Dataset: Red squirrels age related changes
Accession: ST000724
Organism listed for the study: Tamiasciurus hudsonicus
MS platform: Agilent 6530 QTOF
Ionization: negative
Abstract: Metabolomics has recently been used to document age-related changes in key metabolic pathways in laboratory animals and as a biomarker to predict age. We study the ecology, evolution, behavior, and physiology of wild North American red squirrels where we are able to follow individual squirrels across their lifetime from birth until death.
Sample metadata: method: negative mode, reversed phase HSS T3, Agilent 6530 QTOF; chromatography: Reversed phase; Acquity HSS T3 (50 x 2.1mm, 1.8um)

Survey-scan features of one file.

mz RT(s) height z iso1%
367.242 1380 1.5e4 1 28
441.394 1380 1.3e4 1 33
477.371 1380 1.1e4 1 31
269.248 1383 1.6e4 1 22
307.264 1384 3.4e4 1 23
693.405 1385 1.7e4 1 51
433.345 1387 1.4e4 1 30
397.367 1387 1.2e4 1 27
425.364 1387 1.4e5 1 27
517.390 1387 6.0e4 1 33
465.360 1387 1.9e4 1 28
435.349 1387 1.9e4 1 33
593.481 1388 1.9e6 1 41
495.407 1388 3.1e5 1 32
449.365 1388 2.7e5 1 29
575.469 1388 1.8e5 1 38
519.407 1388 1.8e5 1 33
591.465 1388 1.3e5 1 39
573.454 1388 1.3e5 1 34
493.391 1388 1.1e5 1 33
311.169 1388 1.0e5 1 19
577.483 1388 8.3e4 1 34
447.349 1388 7.2e4 1 31
615.462 1388 6.5e4 1 39
461.363 1388 6.4e4 1 31
567.463 1388 6.3e4 1 35
473.364 1388 6.3e4 1 31
539.432 1388 5.2e4 1 36
571.439 1388 4.4e4 1 37
100.934 1388 4.4e4 1 14
499.380 1388 3.9e4 1 37
491.374 1388 3.5e4 1 39
589.449 1388 3.4e4 1 38
569.477 1388 3.4e4 1 33
549.451 1388 3.1e4 1 37
861.551 1388 2.9e4 1 50
437.364 1388 2.8e4 1 28
295.265 1388 2.7e4 1 19
551.465 1388 2.5e4 1 32
535.403 1388 2.4e4 1 35
565.447 1388 2.3e4 1 37
459.351 1388 1.7e4 - -
467.373 1388 1.6e4 1 31
609.472 1388 1.5e4 1 39
463.375 1388 1.5e4 - -
537.415 1388 1.4e4 1 34
471.348 1388 1.3e4 1 32
445.340 1388 1.3e4 1 30
515.374 1388 1.2e4 1 36
563.428 1388 1.2e4 1 38
595.495 1388 1.2e6 1 38
421.228 1388 2.6e5 1 21
521.422 1388 1.7e5 1 34
475.380 1388 1.3e5 1 30
545.422 1388 1.2e5 1 36
130.944 1388 6.1e4 1 13
451.378 1388 5.5e4 1 28
501.395 1388 5.1e4 1 36
885.552 1388 2.7e4 1 51
215.032 1388 1.3e4 1 9
617.477 1389 4.6e4 1 40
690.416 1392 1.7e4 1 53
456.219 1393 1.8e4 1 38
319.241 1394 4.6e4 1 20
341.223 1394 1.6e4 1 21
283.265 1394 6.1e5 1 20
402.164 1394 5.8e4 1 29
351.252 1394 4.8e4 1 21
383.190 1394 3.9e4 1 36
694.485 1394 2.8e4 - -
650.459 1394 2.5e4 1 63
329.270 1394 2.4e4 1 20
411.384 1394 1.7e4 1 22
590.520 1394 1.2e4 - -
657.503 1394 1.1e4 1 43
818.557 1396 6.2e4 1 46
808.529 1396 1.1e4 1 51
283.109 1398 2.3e4 1 19
309.280 1399 4.6e4 1 20
866.556 1399 1.6e4 1 61
842.556 1400 2.9e4 1 51
844.570 1400 1.7e4 - -
595.494 1403 8.3e4 1 35
575.468 1403 5.4e4 1 38
573.453 1403 4.5e4 1 37
549.453 1403 4.2e4 1 35
503.411 1403 4.1e4 1 32
577.482 1403 2.2e4 1 33
521.421 1403 2.2e4 1 38
593.476 1403 1.9e4 1 36
579.498 1403 1.4e4 1 42
144.923 1403 1.4e4 - -
477.395 1403 1.4e4 1 36
567.463 1403 1.2e4 1 31
846.588 1415 4.6e4 1 51
870.587 1419 1.3e4 - -
719.536 1420 1.4e5 1 40
709.507 1420 2.2e4 1 39
787.523 1420 2.0e4 1 44
311.295 1420 1.1e4 1 22
745.552 1426 2.0e5 1 44
735.522 1426 2.6e4 1 46
813.539 1426 2.4e4 1 46
906.618 1427 3.7e4 1 52
896.590 1428 1.5e4 1 48
557.458 1429 3.8e4 1 40
733.552 1432 6.4e4 1 43
801.539 1432 1.2e4 1 45
723.522 1432 1.2e4 1 44
798.529 1435 1.1e4 1 53
774.530 1437 3.4e4 1 47
744.565 1438 4.2e4 1 48
734.536 1438 3.6e4 1 42
325.184 1440 3.7e4 1 22
824.544 1441 2.0e4 1 51
217.952 1442 1.4e4 1 17
800.545 1443 3.4e4 1 48
815.553 1444 2.4e4 1 47
737.538 1444 3.0e4 1 44
580.496 1444 1.5e4 1 41
659.514 1445 2.2e4 1 40
747.569 1445 3.8e5 1 44
824.546 1447 4.2e4 1 49
800.546 1449 3.1e4 1 50
850.561 1450 4.6e4 1 50
750.532 1450 1.6e4 1 42
788.544 1451 1.3e4 1 49
826.561 1453 1.1e5 1 47
894.547 1453 1.3e4 1 55
816.534 1453 1.2e4 1 48
773.582 1454 7.0e4 1 46
841.568 1455 1.1e4 1 49
217.952 1457 1.4e4 1 19
776.547 1457 7.9e4 1 45
844.534 1457 1.3e4 1 46
749.582 1459 2.6e4 1 43
850.563 1460 1.8e5 1 51
918.548 1460 1.6e4 1 49
840.533 1461 1.5e4 1 51
762.510 1461 7.4e4 1 46
894.548 1463 1.2e4 1 45
720.497 1463 1.6e4 1 47
816.532 1464 1.9e4 1 49
826.563 1464 3.3e5 1 49
738.510 1466 2.5e5 1 45
746.514 1467 2.7e4 - -
802.563 1468 4.5e5 1 46
714.510 1468 1.9e5 1 42
747.518 1469 1.3e4 1 31
582.511 1469 1.1e5 1 40
792.533 1469 2.5e4 1 45
788.524 1469 2.3e4 1 49
572.482 1470 1.1e4 1 38
870.548 1471 1.2e4 1 48
852.577 1472 9.8e4 1 52
764.524 1474 3.6e4 1 48
217.952 1474 1.1e4 1 21
896.564 1476 1.4e4 1 53
746.516 1480 4.3e5 1 46
608.527 1480 2.7e4 1 42
687.545 1480 1.3e4 1 40
828.579 1481 2.6e5 1 50
740.526 1481 1.5e5 1 44
775.598 1481 6.4e4 1 49
818.549 1481 2.0e4 1 48
852.579 1481 5.1e4 1 52
734.516 1481 1.2e4 1 50
764.527 1482 2.2e5 1 47
810.567 1482 5.4e4 1 51
861.552 1482 3.1e4 1 49
833.521 1482 1.9e4 1 48
885.552 1482 1.6e4 1 56
857.521 1482 1.2e4 1 53
722.516 1483 2.3e6 1 48
722.744 1483 1.7e5 - -
790.506 1483 7.2e4 1 46
325.185 1483 5.9e4 1 20
584.526 1483 2.2e4 1 35
144.923 1483 1.9e4 - -
130.944 1484 5.5e4 - -
100.934 1484 4.5e4 - -
514.276 1484 4.4e4 1 43
749.530 1484 1.2e4 1 33
772.529 1485 4.7e4 1 54
778.561 1485 3.1e4 1 47
786.566 1486 2.6e4 1 49
698.514 1487 3.0e4 1 44
816.574 1487 2.1e4 1 46
854.589 1489 2.2e4 1 53
812.582 1490 4.2e4 1 49
801.613 1491 1.5e4 - -
748.532 1493 4.3e5 1 46
804.579 1494 2.9e5 1 48
716.525 1494 4.6e4 1 42
794.549 1495 2.2e4 1 51
766.540 1495 1.1e4 1 51
724.530 1495 6.0e4 1 44
872.564 1496 1.5e4 1 46
838.598 1499 3.1e4 1 50
878.593 1499 5.0e4 1 52
